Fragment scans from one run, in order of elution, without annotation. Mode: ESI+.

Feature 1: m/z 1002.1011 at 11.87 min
226.953 62
362.927 18
362.968 7
400.976 9
430.908 9
456.854 8
494.567 100
495.574 40
496.571 15
497.604 9
540.379 7
657.254 9
838.833 9
913.152 8

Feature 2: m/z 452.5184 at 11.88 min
185.891 8
187.039 12
190.983 6
214.250 6
242.286 7
260.029 6
335.794 7
353.267 6
381.306 7
383.312 7
385.251 6
414.994 7
450.992 7
452.518 100

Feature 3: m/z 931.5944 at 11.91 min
226.955 17
503.247 20
521.254 21
565.247 32
566.246 22
566.283 14
593.278 22
594.277 19
606.246 23
607.252 20
653.298 43
654.307 17
885.555 21
931.593 100

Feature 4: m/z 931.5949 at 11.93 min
504.251 13
521.256 13
565.243 52
566.250 15
566.289 22
593.278 35
594.276 25
606.246 23
607.251 57
608.259 14
653.292 37
654.304 13
885.552 18
931.596 100

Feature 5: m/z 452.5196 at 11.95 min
158.965 7
187.038 5
188.977 7
226.953 7
228.268 6
228.951 8
229.270 8
382.305 6
412.986 6
442.115 6
449.258 7
452.516 100

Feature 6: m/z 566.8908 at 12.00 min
133.101 11
145.099 24
158.963 27
165.130 9
171.111 12
197.132 12
226.952 100
291.221 9
294.936 29
323.275 15
362.929 88
430.915 56
536.449 10
564.671 11

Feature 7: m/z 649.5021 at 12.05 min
138.029 12
211.057 9
291.114 7
295.149 8
323.180 7
338.205 8
379.920 7
407.278 15
408.287 11
478.354 7
547.396 12
647.438 12
647.467 11
649.502 100

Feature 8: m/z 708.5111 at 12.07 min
226.952 16
401.225 12
437.197 10
439.201 33
440.212 14
495.267 89
496.271 47
551.328 56
552.336 24
607.393 17
663.453 100
664.460 30
665.452 28
708.512 63

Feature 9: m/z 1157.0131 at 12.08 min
226.950 7
362.928 5
494.567 100
495.569 53
496.575 7
498.902 5
685.436 5
1157.018 10

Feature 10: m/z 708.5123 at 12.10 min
226.954 15
383.147 8
439.203 25
495.269 52
496.270 28
551.333 38
552.335 22
553.335 8
607.396 19
608.392 8
663.455 71
664.459 33
665.462 14
708.518 100

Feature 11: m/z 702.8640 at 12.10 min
158.965 42
226.953 100
294.929 11
362.928 36
430.915 84
431.925 9
495.264 16
498.897 21
551.327 21
566.890 13
567.897 11
607.396 10
663.446 29
685.436 10

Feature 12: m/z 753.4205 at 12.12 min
226.951 5
685.436 100
686.438 35
687.444 15
693.354 6
695.347 6
709.379 77
710.385 43
711.379 58
712.382 29
713.392 8
753.425 9

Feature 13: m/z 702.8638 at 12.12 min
158.965 65
226.953 100
362.930 10
379.161 10
430.917 58
431.911 14
495.261 31
498.900 15
551.332 32
607.399 23
663.454 21
663.517 14
685.423 11
699.497 10

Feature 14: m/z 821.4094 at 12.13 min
107.977 6
161.109 8
162.112 9
226.951 33
227.983 8
313.076 6
351.238 8
495.266 6
507.365 6
533.875 7
649.496 7
685.435 100
686.440 42
687.441 13

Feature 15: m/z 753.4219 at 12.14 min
226.953 6
685.434 100
686.436 38
687.437 11
709.378 55
710.384 29
711.378 43
712.378 18
713.384 5
750.402 4
751.523 4
753.419 12

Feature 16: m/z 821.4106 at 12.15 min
156.143 7
158.969 8
161.110 13
226.950 21
362.919 11
368.887 10
498.908 8
508.386 7
525.399 7
532.545 8
566.881 9
685.434 100
686.436 50
687.433 23

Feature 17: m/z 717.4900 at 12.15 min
139.041 9
151.042 13
211.062 12
223.131 11
226.956 19
301.211 16
337.227 10
407.282 9
488.876 9
495.267 9
519.367 23
649.498 100
650.500 20
651.507 16

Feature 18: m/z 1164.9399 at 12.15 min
226.948 21
362.926 8
430.912 10
494.559 7
498.894 14
501.452 7
508.575 8
663.434 7
664.464 7
685.434 100
686.438 45
687.438 14
701.430 7
1164.924 14

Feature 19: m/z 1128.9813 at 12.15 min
226.954 13
235.133 6
362.935 13
375.248 5
430.909 12
447.903 11
466.399 5
466.534 100
467.539 40
468.541 13
498.901 9
649.497 7
685.423 9
1128.969 12

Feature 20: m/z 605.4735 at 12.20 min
215.093 8
216.084 7
235.131 8
252.885 7
338.360 8
469.346 9
472.897 8
488.849 7
508.554 7
521.620 9
584.101 7
603.409 19
603.501 13
605.478 100

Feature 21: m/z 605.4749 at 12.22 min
128.954 9
136.111 8
158.963 8
215.086 16
268.927 8
336.930 9
405.857 8
502.513 8
503.501 8
535.426 8
603.407 32
603.454 9
603.492 9
605.479 100

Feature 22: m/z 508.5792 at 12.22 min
230.793 6
256.274 11
257.296 6
284.331 5
298.302 5
306.205 6
467.497 5
478.770 5
492.397 5
505.292 6
505.516 12
506.539 12
506.566 7
508.580 100

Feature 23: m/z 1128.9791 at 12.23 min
226.950 33
362.939 13
379.917 12
452.815 8
465.357 8
466.535 100
467.541 56
468.539 8
498.900 21
520.382 8
649.493 8
942.793 8
1017.103 8
1128.989 8

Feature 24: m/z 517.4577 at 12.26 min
226.951 23
226.984 9
242.925 13
243.937 10
268.303 7
311.931 15
379.916 10
381.303 11
401.191 8
441.297 8
442.293 7
515.359 23
515.534 8
517.458 100

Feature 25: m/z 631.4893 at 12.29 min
121.035 14
139.074 14
158.965 92
214.136 15
226.846 16
226.951 92
227.955 17
294.938 18
362.926 100
430.914 53
498.903 15
628.401 22
628.582 14
631.491 45

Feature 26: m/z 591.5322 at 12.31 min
142.961 5
184.888 4
226.953 4
454.981 4
495.567 6
524.844 4
538.594 6
566.906 4
567.280 4
589.233 4
589.386 6
589.436 5
589.513 7
591.531 100

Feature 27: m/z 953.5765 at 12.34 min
514.235 16
515.238 14
558.224 23
559.233 16
567.237 15
568.246 17
585.244 18
629.237 82
630.241 42
643.243 16
675.280 24
949.650 20
951.666 13
953.577 100

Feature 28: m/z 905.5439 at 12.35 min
158.964 19
226.951 100
227.951 14
294.938 15
362.926 43
430.915 15
498.903 25
566.892 18
579.232 15
634.874 19
702.857 23
770.854 26
903.541 32
903.664 17

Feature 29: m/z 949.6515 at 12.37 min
226.953 17
466.542 15
467.530 14
514.233 23
541.214 9
558.221 16
585.245 9
629.235 100
630.243 30
631.298 10
632.298 11
675.283 21
676.285 9
949.645 14

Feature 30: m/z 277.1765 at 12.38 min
119.085 5
219.209 5
253.829 5
254.063 4
256.062 6
275.121 4
275.158 9
275.202 5
277.175 100

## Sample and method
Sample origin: Cyanobacteria
Instrument: maXis
Preparation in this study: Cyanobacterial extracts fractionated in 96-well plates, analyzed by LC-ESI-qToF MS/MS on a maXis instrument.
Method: LC-ESI-qToF MS/MS, maXis
Dataset: Cyanobacteria
Repository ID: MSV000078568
